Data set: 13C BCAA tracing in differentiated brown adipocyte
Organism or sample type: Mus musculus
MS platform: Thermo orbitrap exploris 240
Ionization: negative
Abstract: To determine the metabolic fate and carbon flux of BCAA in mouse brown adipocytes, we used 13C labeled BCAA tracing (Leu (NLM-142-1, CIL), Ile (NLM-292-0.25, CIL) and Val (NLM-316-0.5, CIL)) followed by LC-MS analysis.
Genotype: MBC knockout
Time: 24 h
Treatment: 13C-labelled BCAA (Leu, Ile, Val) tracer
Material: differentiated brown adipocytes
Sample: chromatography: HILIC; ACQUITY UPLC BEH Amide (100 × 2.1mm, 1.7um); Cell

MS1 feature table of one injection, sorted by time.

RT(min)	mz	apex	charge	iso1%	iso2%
5.51	455.0870	1.6e5	-	-	-
5.51	436.0795	1.5e5	-	-	-
5.51	389.0577	1.4e5	-	-	-
5.51	235.9537	1.3e5	-	-	-
5.51	433.0925	1.2e5	1	30	-
5.51	194.9059	1.1e5	-	-	-
5.51	235.9738	1.0e5	-	-	-
5.51	531.0733	9.5e4	-	-	-
5.51	273.1247	8.4e4	-	-	-
5.51	278.0007	8.3e4	-	-	-
5.51	471.0611	6.9e4	-	-	-
5.52	124.0074	2.7e5	-	-	-
5.53	315.0810	9.9e4	-	-	-
5.55	208.9850	5.6e5	-	-	-
5.55	211.0014	7.2e4	-	-	-
5.56	155.0018	6.8e5	-	-	-
5.56	206.0104	4.9e5	-	-	-
5.56	281.9967	3.1e5	-	-	-
5.56	71.0138	2.5e5	-	-	-
5.56	266.0191	1.7e5	-	-	-
5.56	418.0003	1.7e5	-	-	-
5.56	244.0674	1.5e5	-	-	-
5.56	331.0128	1.3e5	-	-	-
5.56	543.0153	1.3e5	-	-	-
5.56	353.0065	9.1e4	-	-	-
5.56	221.9844	8.7e4	-	-	-
5.56	493.9866	6.8e4	-	-	-
5.58	119.9761	4.9e5	-	-	-
5.58	369.1205	4.1e5	-	-	-
5.58	476.1166	3.6e5	1	19	-
5.58	646.0489	2.9e5	1	17	-
5.58	346.9896	2.3e5	-	-	-
5.58	193.0354	8.1e4	-	-	-
5.58	531.1658	7.3e4	-	-	-
5.58	219.0455	6.6e4	-	-	-
5.59	79.9572	4.1e5	-	-	-
5.59	306.0866	2.5e5	-	-	-
5.60	874.0957	1.0e6	1	41	27
5.60	146.0458	4.5e5	-	-	-
5.60	125.0068	3.3e5	-	-	-
5.60	122.9758	3.0e5	-	-	-
5.60	811.5889	2.9e5	-	-	-
5.60	771.0647	1.7e5	-	-	-
5.60	885.0866	1.4e5	1	59	-
5.60	137.9867	1.4e5	-	-	-
5.60	374.0361	1.0e5	-	-	-
5.60	293.0492	7.4e4	-	-	-
5.62	136.1075	5.5e5	-	-	-
5.62	278.9815	2.3e5	-	-	-
5.62	116.0719	1.9e5	-	-	-
5.62	125.0045	1.5e5	-	-	-
5.62	184.9583	6.8e4	-	-	-
5.62	286.0604	6.7e4	-	-	-
5.63	521.0332	6.1e5	-	-	-
5.63	286.9781	4.3e5	-	-	-
5.63	128.0351	3.2e5	-	-	-
5.63	411.9834	3.0e5	-	-	-
5.63	364.0915	2.5e5	-	-	-
5.63	396.0057	2.1e5	-	-	-
5.63	74.0247	1.8e5	-	-	-
5.63	543.0153	1.7e5	-	-	-
5.63	396.0182	1.5e5	-	-	-
5.63	202.0724	1.5e5	-	-	-
5.63	537.0085	1.1e5	-	-	-
5.63	492.1195	1.0e5	-	-	-
5.63	297.9727	9.8e4	-	-	-
5.63	377.0994	8.9e4	-	-	-
5.63	558.9799	7.8e4	-	-	-
5.63	433.9743	7.6e4	-	-	-
5.65	327.0634	8.6e5	-	-	-
5.65	208.9850	8.0e5	-	-	-
5.65	120.0294	4.8e5	-	-	-
5.65	323.0793	4.3e5	1	10	6
5.65	217.0830	3.0e5	-	-	-
5.65	343.0367	2.0e5	-	-	-
5.65	181.9660	1.4e5	-	-	-
5.65	409.0660	1.1e5	-	-	-
5.65	203.0742	9.8e4	-	-	-
5.65	322.0834	9.7e4	-	-	-
5.65	133.0143	9.3e4	-	-	-
5.65	193.0255	7.9e4	-	-	-
5.65	164.0353	7.0e4	-	-	-
5.65	367.0888	6.9e4	-	-	-
5.65	147.9466	6.8e4	-	-	-
5.66	120.0852	1.0e6	-	-	-
5.66	326.1095	7.8e5	1	19	11
5.66	155.0018	7.6e5	-	-	-
5.66	383.1222	6.4e5	-	-	-
5.66	315.0935	5.1e5	1	10	-
5.66	117.0194	3.8e5	-	-	-
5.66	279.0778	3.1e5	-	-	-
5.66	338.0561	2.8e5	1	14	-
5.66	296.1352	2.3e5	-	-	-
5.66	442.1329	2.3e5	-	-	-
5.66	379.1255	2.0e5	-	-	-
5.66	265.0443	1.7e5	-	-	-
5.66	278.0438	1.6e5	-	-	-
5.66	405.1042	1.5e5	-	-	-
5.66	119.0818	1.4e5	-	-	-
5.66	463.0930	1.2e5	-	-	-
